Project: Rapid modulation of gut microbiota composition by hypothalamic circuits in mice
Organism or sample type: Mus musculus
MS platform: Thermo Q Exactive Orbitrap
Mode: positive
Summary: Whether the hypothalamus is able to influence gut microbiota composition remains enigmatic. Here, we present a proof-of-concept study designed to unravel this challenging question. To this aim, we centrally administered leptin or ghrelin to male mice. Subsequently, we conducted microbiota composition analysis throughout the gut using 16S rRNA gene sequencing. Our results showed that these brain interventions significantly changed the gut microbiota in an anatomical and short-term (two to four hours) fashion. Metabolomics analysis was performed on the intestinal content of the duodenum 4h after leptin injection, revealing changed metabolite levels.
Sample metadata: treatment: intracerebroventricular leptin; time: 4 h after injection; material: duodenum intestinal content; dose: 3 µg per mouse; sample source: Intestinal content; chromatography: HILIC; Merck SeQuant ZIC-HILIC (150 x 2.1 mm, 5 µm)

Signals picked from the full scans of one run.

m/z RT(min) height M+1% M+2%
73.0841 4.75 3.7e4 - -
182.1539 4.80 6.9e5 12 -
104.0705 4.80 6.7e5 6 -
369.2127 4.80 4.6e5 21 -
104.1069 4.80 3.0e5 - -
62.0603 4.80 2.0e5 - -
321.2168 4.80 1.5e5 - -
115.1229 4.80 1.2e5 - -
138.1278 4.80 1.0e5 - -
330.2995 4.80 9.8e4 - -
267.0971 4.80 9.6e4 - -
218.1384 4.80 8.9e4 - -
183.0915 4.80 8.5e4 - -
332.1447 4.80 4.2e4 - -
406.2943 4.80 3.7e4 - -
130.0498 4.86 1.9e6 - -
116.0706 4.86 1.6e6 6 -
74.0964 4.86 1.2e6 7 -
446.3987 4.86 1.1e6 28 -
88.0392 4.86 8.1e5 - -
172.0602 4.86 5.6e5 - -
340.1246 4.86 5.5e5 - -
168.0654 4.86 5.3e5 12 -
88.0757 4.86 4.4e5 - -
76.0393 4.86 2.9e5 - -
148.0365 4.86 2.7e5 - -
180.1381 4.86 2.5e5 - -
148.0477 4.86 2.3e5 - -
676.3656 4.86 2.2e5 34 -
211.0688 4.86 2.1e5 - -
302.1705 4.86 1.9e5 - -
141.1134 4.86 1.9e5 - -
171.0762 4.86 1.8e5 - -
147.0765 4.86 1.6e5 - -
84.0443 4.86 1.6e5 - -
164.0541 4.86 1.4e5 - -
559.3075 4.86 1.3e5 - -
150.0549 4.86 1.2e5 - -
415.2180 4.86 1.2e5 - -
542.2453 4.86 1.2e5 - -
428.3516 4.86 1.2e5 - -
199.1440 4.86 1.1e5 - -
156.1383 4.86 1.0e5 - -
474.2551 4.86 9.8e4 - -
308.0972 4.86 9.8e4 - -
173.1073 4.86 8.7e4 - -
442.2654 4.86 8.4e4 - -
147.9934 4.86 8.3e4 - -
661.3184 4.86 7.9e4 - -
151.0964 4.86 7.6e4 - -
742.5375 4.86 7.2e4 - -
144.1747 4.86 6.8e4 - -
153.0658 4.86 6.3e4 - -
458.3622 4.86 6.0e4 - -
152.0817 4.86 5.9e4 - -
293.1494 4.86 5.7e4 - -
114.0703 4.86 5.6e4 - -
573.2692 4.86 5.4e4 - -
184.0604 4.86 5.1e4 - -
165.1022 4.86 5.1e4 - -
112.0757 4.86 4.9e4 - -
146.0269 4.86 4.9e4 - -
125.1073 4.86 4.6e4 - -
114.0621 4.86 4.5e4 - -
156.0766 4.86 4.1e4 - -
716.5205 4.86 4.1e4 - -
100.0756 4.91 1.5e6 - -
160.1331 4.91 9.6e5 - -
72.0808 4.91 7.6e5 - -
229.1544 4.91 5.1e5 11 -
131.0161 4.91 4.6e5 - -
371.2283 4.91 4.6e5 16 -
390.3208 4.91 3.6e5 22 -
274.1394 4.91 2.7e5 28 -
148.0488 4.91 2.7e5 - -
543.3132 4.91 2.4e5 35 -
210.0914 4.91 2.3e5 - -
224.1071 4.91 2.1e5 - -
405.1974 4.91 2.0e5 - -
132.0113 4.91 1.8e5 - -
409.2439 4.91 1.8e5 - -
247.1284 4.91 1.8e5 - -
334.2371 4.91 1.7e5 - -
428.2498 4.91 1.5e5 - -
444.2446 4.91 1.4e5 - -
102.0372 4.91 1.3e5 - -
229.1180 4.91 1.2e5 - -
122.0844 4.91 1.1e5 - -
430.2288 4.91 1.1e5 - -
151.0418 4.91 1.0e5 - -
389.1827 4.91 9.7e4 - -
291.1005 4.91 9.6e4 - -
148.0906 4.91 9.4e4 - -
148.0506 4.91 9.4e4 - -
170.0810 4.91 9.3e4 - -
130.0610 4.91 9.1e4 - -
419.2129 4.91 8.9e4 - -
152.1070 4.91 8.9e4 - -
231.1700 4.91 8.4e4 - -
263.1386 4.91 8.0e4 - -
